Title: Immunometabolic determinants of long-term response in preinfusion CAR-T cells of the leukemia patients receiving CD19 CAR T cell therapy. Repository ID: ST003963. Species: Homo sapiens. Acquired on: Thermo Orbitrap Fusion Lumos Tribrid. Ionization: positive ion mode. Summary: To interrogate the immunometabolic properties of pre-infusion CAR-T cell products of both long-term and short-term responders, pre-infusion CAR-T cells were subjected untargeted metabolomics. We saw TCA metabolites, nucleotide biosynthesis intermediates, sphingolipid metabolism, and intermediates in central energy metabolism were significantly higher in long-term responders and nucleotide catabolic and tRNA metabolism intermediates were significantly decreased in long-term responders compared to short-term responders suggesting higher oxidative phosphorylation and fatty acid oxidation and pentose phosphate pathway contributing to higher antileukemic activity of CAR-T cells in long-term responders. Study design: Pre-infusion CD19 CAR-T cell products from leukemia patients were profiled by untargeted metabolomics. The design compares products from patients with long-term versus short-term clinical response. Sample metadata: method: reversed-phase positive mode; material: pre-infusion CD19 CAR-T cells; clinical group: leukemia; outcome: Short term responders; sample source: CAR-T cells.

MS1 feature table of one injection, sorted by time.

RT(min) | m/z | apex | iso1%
5.22 | 830.342 | 3.2e5 | 133
5.22 | 906.008 | 3.2e5 | -
5.22 | 664.541 | 3.1e5 | -
5.22 | 905.825 | 3.1e5 | -
5.22 | 996.507 | 2.6e5 | -
5.22 | 996.609 | 2.4e5 | -
5.22 | 548.292 | 2.3e5 | -
5.22 | 711.865 | 2.2e5 | -
5.22 | 1106.896 | 2.0e5 | 113
5.22 | 1245.255 | 1.9e5 | -
5.22 | 295.115 | 1.9e5 | -
5.22 | 290.160 | 1.9e5 | -
5.23 | 766.701 | 8.2e5 | -
5.23 | 659.749 | 7.3e5 | -
5.23 | 952.187 | 6.5e5 | 240
5.23 | 769.334 | 5.7e5 | -
5.23 | 857.069 | 5.2e5 | -
5.23 | 766.546 | 4.5e5 | -
5.23 | 830.843 | 3.1e5 | -
5.23 | 659.594 | 2.9e5 | -
5.23 | 830.758 | 2.8e5 | -
5.23 | 830.258 | 2.8e5 | 149
5.23 | 767.009 | 2.7e5 | -
5.23 | 845.966 | 2.6e5 | -
5.23 | 712.224 | 2.5e5 | -
5.23 | 123.117 | 2.5e5 | -
5.23 | 996.206 | 2.2e5 | 63
5.23 | 777.972 | 1.7e5 | -
5.23 | 1245.130 | 1.6e5 | -
5.24 | 779.884 | 1.3e6 | -
5.24 | 952.744 | 1.3e6 | -
5.24 | 857.169 | 1.3e6 | 111
5.24 | 1071.334 | 1.3e6 | -
5.24 | 714.476 | 1.2e6 | 167
5.24 | 1071.585 | 1.2e6 | -
5.24 | 714.978 | 1.2e6 | -
5.24 | 952.299 | 9.7e5 | 158
5.24 | 779.975 | 8.3e5 | -
5.24 | 1071.210 | 8.0e5 | 173
5.24 | 1071.836 | 8.0e5 | -
5.24 | 857.871 | 7.5e5 | -
5.24 | 1071.961 | 7.3e5 | -
5.24 | 715.061 | 7.1e5 | -
5.24 | 659.825 | 6.9e5 | -
5.24 | 1224.381 | 5.6e5 | -
5.24 | 780.066 | 5.0e5 | -
5.24 | 830.425 | 4.8e5 | 56
5.24 | 1224.524 | 4.7e5 | -
5.24 | 1224.238 | 4.7e5 | -
5.24 | 659.671 | 4.6e5 | -
5.24 | 705.223 | 4.6e5 | -
5.24 | 1224.668 | 4.6e5 | -
5.24 | 659.903 | 4.4e5 | -
5.24 | 1072.087 | 4.3e5 | -
5.24 | 953.078 | 4.2e5 | -
5.24 | 712.152 | 4.1e5 | 22
5.24 | 1071.083 | 3.6e5 | -
5.24 | 1428.108 | 3.3e5 | 98
5.24 | 769.152 | 3.3e5 | -
5.24 | 1428.442 | 3.2e5 | -
5.24 | 705.140 | 3.2e5 | -
5.24 | 846.066 | 3.0e5 | -
5.24 | 1224.094 | 2.6e5 | 59
5.24 | 705.057 | 2.5e5 | 95
5.24 | 845.866 | 2.4e5 | -
5.24 | 779.156 | 2.2e5 | -
5.24 | 780.157 | 2.1e5 | -
5.24 | 856.967 | 2.1e5 | -
5.24 | 769.061 | 2.0e5 | -
5.24 | 714.309 | 1.9e5 | -
5.24 | 1428.778 | 1.9e5 | -
5.24 | 664.473 | 1.8e5 | -
5.24 | 861.570 | 1.8e5 | -
5.25 | 779.246 | 7.5e5 | -
5.25 | 714.393 | 6.0e5 | -
5.25 | 1224.810 | 3.3e5 | -
5.25 | 846.167 | 2.4e5 | -
5.25 | 783.430 | 2.3e5 | -
5.25 | 718.230 | 2.0e5 | -
5.25 | 660.135 | 2.0e5 | -
5.25 | 718.062 | 2.0e5 | -
5.25 | 768.969 | 1.9e5 | -
5.25 | 783.340 | 1.9e5 | -
5.25 | 1224.954 | 1.8e5 | -
5.25 | 957.079 | 1.7e5 | -
5.26 | 608.386 | 4.9e5 | -
5.26 | 769.243 | 3.9e5 | -
5.26 | 705.307 | 2.6e5 | -
5.26 | 660.057 | 2.5e5 | -
5.26 | 783.249 | 2.1e5 | -
5.26 | 778.152 | 2.0e5 | -
5.27 | 169.086 | 8.0e5 | -
5.27 | 390.072 | 2.0e5 | -
5.27 | 957.190 | 1.7e5 | -
5.28 | 232.191 | 5.4e5 | -
5.30 | 264.160 | 2.4e5 | -
5.30 | 991.061 | 2.1e5 | -
5.30 | 1057.330 | 2.1e5 | -
5.30 | 933.177 | 2.0e5 | -
5.30 | 592.318 | 1.9e5 | -
5.30 | 1132.781 | 1.8e5 | -
5.30 | 932.942 | 1.8e5 | -
5.30 | 991.249 | 1.7e5 | -
5.31 | 991.187 | 3.5e5 | -
5.31 | 991.123 | 2.7e5 | -
5.31 | 991.312 | 2.4e5 | -
5.31 | 1132.496 | 2.1e5 | -
5.31 | 933.001 | 2.0e5 | -
5.31 | 1067.259 | 1.7e5 | -
5.31 | 1132.854 | 1.6e5 | -
5.32 | 453.344 | 4.5e5 | 28
5.32 | 124.087 | 2.6e5 | -
5.32 | 881.167 | 2.1e5 | -
5.32 | 903.144 | 1.9e5 | -
5.32 | 1067.349 | 1.8e5 | -
5.32 | 991.437 | 1.7e5 | -
5.33 | 218.211 | 8.7e5 | 13
5.33 | 652.411 | 3.6e5 | 31
5.34 | 284.207 | 9.2e5 | 13
5.34 | 1057.398 | 2.4e5 | -
5.35 | 903.299 | 2.1e5 | -
5.36 | 192.102 | 1.4e6 | 12
5.37 | 118.086 | 1.4e6 | -
5.37 | 122.096 | 1.5e6 | -
5.37 | 198.128 | 1.7e5 | -
5.47 | 122.096 | 1.3e6 | -
5.47 | 118.086 | 1.3e6 | -
5.47 | 178.086 | 1.7e5 | -
5.50 | 271.115 | 1.9e5 | -
5.51 | 113.964 | 6.9e5 | -
5.54 | 218.211 | 2.5e5 | -
5.58 | 121.084 | 1.4e6 | 6
5.58 | 209.100 | 1.4e6 | 12
5.58 | 118.086 | 1.3e6 | -
5.58 | 167.090 | 8.3e5 | 7
5.58 | 253.064 | 3.6e5 | -
5.58 | 163.095 | 1.7e5 | -
5.59 | 178.285 | 1.9e5 | -
5.60 | 113.964 | 6.3e5 | -
5.60 | 710.347 | 1.7e5 | 70
5.60 | 1086.781 | 1.6e5 | 67
5.61 | 122.096 | 1.3e6 | -
5.61 | 113.107 | 4.1e5 | -
5.62 | 329.157 | 1.7e5 | -
5.64 | 109.065 | 2.5e5 | -
5.65 | 118.086 | 1.3e6 | -
5.65 | 122.096 | 1.3e6 | -
5.66 | 165.091 | 2.9e5 | -
5.67 | 188.071 | 8.8e5 | 11
5.67 | 201.102 | 6.8e5 | 23
5.67 | 159.092 | 6.6e5 | -
5.67 | 269.090 | 6.1e5 | 12
5.67 | 291.072 | 3.4e5 | -
5.67 | 130.065 | 3.2e5 | -
5.67 | 229.097 | 3.1e5 | -
5.67 | 205.097 | 2.2e5 | -
5.69 | 111.080 | 4.2e5 | -
5.69 | 153.091 | 4.2e5 | -
5.69 | 171.101 | 2.3e5 | -
5.72 | 271.115 | 2.9e5 | -
5.74 | 193.122 | 1.8e5 | -
5.75 | 211.133 | 3.0e5 | -
5.77 | 321.131 | 2.4e5 | -
5.78 | 1123.206 | 2.3e5 | -
5.78 | 1123.297 | 1.7e5 | -
5.79 | 1123.388 | 2.1e5 | -
5.81 | 346.201 | 2.0e5 | -
5.84 | 159.084 | 1.7e5 | -
5.87 | 218.211 | 2.7e5 | -
5.88 | 124.087 | 4.1e5 | -
5.88 | 274.165 | 1.9e5 | -
5.98 | 122.096 | 1.3e6 | -
5.98 | 329.157 | 1.8e5 | -
5.99 | 163.133 | 1.5e6 | 9
5.99 | 185.115 | 7.8e5 | -
5.99 | 107.070 | 1.7e5 | -
6.00 | 1401.415 | 3.1e5 | -
6.00 | 1201.281 | 2.1e5 | -
6.01 | 1051.253 | 2.1e5 | -
6.01 | 227.128 | 2.0e5 | -
6.02 | 1121.196 | 2.7e5 | -
6.02 | 1051.374 | 2.3e5 | -
6.02 | 1293.763 | 2.1e5 | -
6.03 | 1293.460 | 1.9e5 | -
6.03 | 122.096 | 1.2e6 | -
6.04 | 124.087 | 2.9e5 | -
6.05 | 1051.436 | 2.9e5 | -
6.05 | 1294.152 | 2.5e5 | -
6.05 | 1201.497 | 1.8e5 | -
6.06 | 1121.395 | 3.7e5 | -
6.06 | 1201.281 | 2.7e5 | -
6.06 | 355.241 | 1.6e5 | -
6.07 | 118.086 | 1.2e6 | -
6.07 | 1201.427 | 5.0e5 | -
6.07 | 1051.561 | 2.9e5 | -
6.07 | 1293.841 | 2.7e5 | -
6.07 | 244.227 | 2.6e5 | -
6.07 | 1293.533 | 2.2e5 | -
6.07 | 948.081 | 1.9e5 | -
6.08 | 1050.186 | 7.4e5 | -
6.08 | 1292.299 | 5.5e5 | -
6.08 | 1200.566 | 4.7e5 | 56
6.08 | 1050.057 | 4.2e5 | 186
6.08 | 988.471 | 3.2e5 | -
6.08 | 198.149 | 2.0e5 | -
6.08 | 1199.846 | 1.8e5 | -
6.08 | 1401.748 | 1.6e5 | -
6.09 | 1200.280 | 1.4e6 | -
6.09 | 1200.351 | 1.3e6 | -
6.09 | 1200.137 | 1.1e6 | 13
6.09 | 1292.608 | 1.1e6 | -
6.09 | 1050.371 | 9.9e5 | -
6.09 | 1292.375 | 9.0e5 | -
6.09 | 1120.127 | 8.6e5 | 126
6.09 | 1050.246 | 8.2e5 | -
6.09 | 1050.497 | 8.0e5 | 27
6.09 | 1050.435 | 7.2e5 | -
6.09 | 1120.663 | 6.6e5 | 27
6.09 | 1292.764 | 6.6e5 | -
6.09 | 178.284 | 6.5e5 | -
6.09 | 1050.124 | 6.4e5 | -
6.09 | 1200.709 | 4.9e5 | -
6.09 | 1050.685 | 4.6e5 | -
6.09 | 313.181 | 4.0e5 | -
6.09 | 1399.823 | 4.0e5 | 130
6.09 | 1292.995 | 3.6e5 | -
6.09 | 988.526 | 3.3e5 | -
6.09 | 1050.622 | 3.0e5 | -
6.09 | 1292.144 | 2.5e5 | -
6.09 | 1119.398 | 2.5e5 | -
6.10 | 1200.207 | 1.3e6 | -
6.10 | 1120.327 | 9.8e5 | 36
6.10 | 1050.308 | 9.5e5 | -
6.10 | 1292.454 | 8.2e5 | -
6.10 | 1292.684 | 7.8e5 | 24
6.10 | 1400.075 | 6.7e5 | -
6.10 | 1120.598 | 6.4e5 | 56
6.10 | 1199.991 | 6.4e5 | 124
6.10 | 1120.059 | 6.3e5 | 219
6.10 | 1199.918 | 6.3e5 | 145
6.10 | 1400.408 | 4.7e5 | -
6.10 | 1292.915 | 4.0e5 | -
6.10 | 1399.652 | 2.7e5 | 283
6.11 | 1120.194 | 1.1e6 | 111
6.11 | 1200.064 | 9.7e5 | -
6.11 | 1292.222 | 8.0e5 | -
6.11 | 1292.530 | 7.8e5 | -
6.11 | 1200.636 | 3.5e5 | 75
6.11 | 1050.747 | 2.7e5 | -
6.11 | 1119.792 | 1.7e5 | -
6.11 | 1050.808 | 1.6e5 | -
6.12 | 184.205 | 7.5e5 | -
6.12 | 1200.778 | 4.6e5 | 39
6.12 | 988.757 | 3.3e5 | -
6.12 | 146.153 | 3.0e5 | -
6.12 | 1399.902 | 2.7e5 | 245
6.12 | 878.478 | 1.8e5 | -
6.13 | 203.213 | 2.9e5 | -
6.16 | 246.133 | 3.9e5 | -
6.16 | 229.107 | 2.3e5 | -
6.17 | 169.085 | 5.3e5 | -
6.20 | 123.055 | 1.3e6 | -
6.21 | 239.126 | 1.9e5 | -
6.21 | 183.078 | 1.9e5 | -
6.22 | 167.013 | 3.4e5 | -
6.22 | 151.035 | 1.6e5 | -
6.27 | 233.079 | 1.9e5 | -
6.28 | 295.152 | 4.0e5 | -
6.29 | 1122.039 | 3.4e5 | -
6.29 | 918.310 | 3.1e5 | -
6.29 | 1010.137 | 2.4e5 | -
6.29 | 124.087 | 2.3e5 | -
6.29 | 1122.153 | 2.3e5 | -
6.29 | 1122.264 | 2.1e5 | -
6.29 | 841.701 | 1.9e5 | -
6.29 | 1010.038 | 2.5e5 | -
6.29 | 1122.376 | 2.1e5 | -
6.29 | 1009.738 | 1.6e5 | 137
6.30 | 918.218 | 2.3e5 | -
6.30 | 1009.837 | 1.8e5 | -
6.31 | 171.149 | 3.9e5 | -
6.31 | 766.117 | 2.9e5 | -
6.31 | 893.468 | 2.5e5 | 84
6.31 | 765.974 | 2.5e5 | -
6.31 | 893.635 | 2.1e5 | 68
6.31 | 765.830 | 1.7e5 | -
6.34 | 1107.780 | 1.8e5 | -
6.35 | 1200.007 | 1.8e5 | -
6.38 | 312.168 | 2.3e5 | -
6.41 | 178.285 | 2.4e5 | -
6.41 | 1030.171 | 3.1e5 | 127
6.41 | 272.176 | 2.4e5 | -
6.45 | 311.165 | 1.3e6 | -
6.46 | 253.162 | 8.3e5 | -
6.46 | 318.191 | 2.5e5 | -
6.49 | 212.164 | 4.1e5 | -
6.49 | 252.157 | 2.3e5 | -
6.49 | 230.175 | 2.2e5 | -
6.51 | 311.147 | 2.2e5 | -
6.51 | 1319.848 | 2.1e5 | -
6.53 | 1320.181 | 2.0e5 | -
6.53 | 1319.513 | 1.7e5 | -
6.54 | 122.096 | 1.3e6 | -
6.57 | 1222.339 | 2.2e5 | -
6.57 | 1222.053 | 1.7e5 | -
6.58 | 122.096 | 1.2e6 | -
6.59 | 270.160 | 4.7e5 | 12
6.63 | 118.086 | 1.4e6 | -
6.63 | 199.115 | 1.9e5 | -
6.64 | 251.146 | 7.6e5 | 15
6.64 | 309.150 | 7.4e5 | 19
6.64 | 332.225 | 1.6e5 | -
6.65 | 258.170 | 1.6e5 | -
6.68 | 118.086 | 1.2e6 | -
6.68 | 262.238 | 3.1e5 | -
6.70 | 283.173 | 2.3e5 | -
6.70 | 136.021 | 1.9e5 | -
6.71 | 311.147 | 4.0e5 | 17
6.72 | 122.096 | 1.2e6 | -
6.72 | 288.181 | 2.0e5 | -
6.72 | 271.154 | 1.7e5 | -
6.76 | 118.086 | 1.4e6 | -
6.76 | 155.107 | 5.4e5 | 11
6.77 | 109.101 | 1.8e5 | -
6.77 | 295.152 | 2.5e5 | -
6.79 | 327.196 | 5.1e5 | 18
6.81 | 124.087 | 2.1e5 | -
6.84 | 131.118 | 7.5e5 | -
6.86 | 334.186 | 2.5e5 | -
6.87 | 327.160 | 5.3e5 | -
6.87 | 198.185 | 4.3e5 | -
6.87 | 180.175 | 2.8e5 | -
6.87 | 323.165 | 2.0e5 | -
6.89 | 195.138 | 1.3e6 | 14
6.89 | 137.096 | 3.6e5 | -
6.89 | 213.149 | 3.0e5 | -
6.89 | 230.175 | 2.6e5 | -
6.90 | 131.118 | 7.0e5 | -
6.91 | 118.086 | 1.4e6 | -
6.92 | 257.057 | 7.2e5 | 15
6.92 | 279.039 | 4.2e5 | -
6.92 | 159.080 | 3.2e5 | -
6.92 | 274.084 | 3.0e5 | -
6.93 | 396.311 | 1.1e6 | 24
6.93 | 131.118 | 7.4e5 | -
7.00 | 122.096 | 1.3e6 | -
7.00 | 369.207 | 1.9e5 | -
7.01 | 118.086 | 1.4e6 | -
7.01 | 253.105 | 1.8e5 | -
7.01 | 214.180 | 1.7e5 | -
7.02 | 300.181 | 1.7e5 | -
7.06 | 339.196 | 5.6e5 | -
7.06 | 284.961 | 2.4e5 | -
7.07 | 286.958 | 2.3e5 | -
7.08 | 131.118 | 6.5e5 | -
7.08 | 327.142 | 3.9e5 | 18
7.08 | 322.186 | 2.5e5 | -
7.09 | 118.086 | 1.4e6 | -
7.09 | 123.080 | 6.4e5 | 12
7.10 | 200.237 | 4.3e5 | -
7.10 | 369.189 | 2.0e5 | -
7.11 | 330.217 | 2.1e5 | -
7.12 | 131.118 | 6.7e5 | -
7.14 | 329.214 | 9.2e5 | -
7.15 | 383.175 | 2.1e5 | -
7.16 | 302.196 | 2.2e5 | -
7.17 | 118.086 | 1.4e6 | 7
7.18 | 214.253 | 4.7e5 | -
7.18 | 351.215 | 1.7e5 | -
7.19 | 261.110 | 4.0e5 | -
7.19 | 122.096 | 1.4e6 | -
7.19 | 1049.076 | 6.4e5 | 66
7.19 | 227.128 | 3.2e5 | -
7.19 | 1048.574 | 2.6e5 | -
7.20 | 1048.825 | 5.3e5 | 133
7.21 | 118.086 | 1.4e6 | -
7.21 | 200.237 | 5.6e5 | -
7.21 | 385.183 | 2.3e5 | -
7.23 | 311.145 | 2.4e5 | -
7.25 | 290.269 | 1.4e6 | 17
7.25 | 293.173 | 1.7e5 | -
7.27 | 122.096 | 1.3e6 | -
7.27 | 131.118 | 6.4e5 | -
7.29 | 443.233 | 1.1e6 | 30
7.30 | 123.055 | 1.0e6 | -
7.31 | 272.259 | 2.3e5 | -
7.33 | 131.118 | 6.0e5 | -
7.35 | 116.053 | 1.0e6 | -
7.35 | 200.237 | 3.8e5 | -
7.36 | 258.196 | 9.7e5 | -
7.36 | 288.290 | 2.6e5 | -
7.36 | 242.284 | 2.1e5 | -
7.37 | 192.138 | 2.1e5 | -
7.41 | 122.096 | 1.5e6 | -
7.41 | 118.086 | 1.4e6 | -
7.41 | 250.178 | 1.0e6 | -
7.41 | 178.284 | 3.4e5 | -
7.41 | 193.159 | 1.8e5 | -
7.42 | 116.053 | 1.0e6 | 6
7.42 | 269.211 | 4.6e5 | -
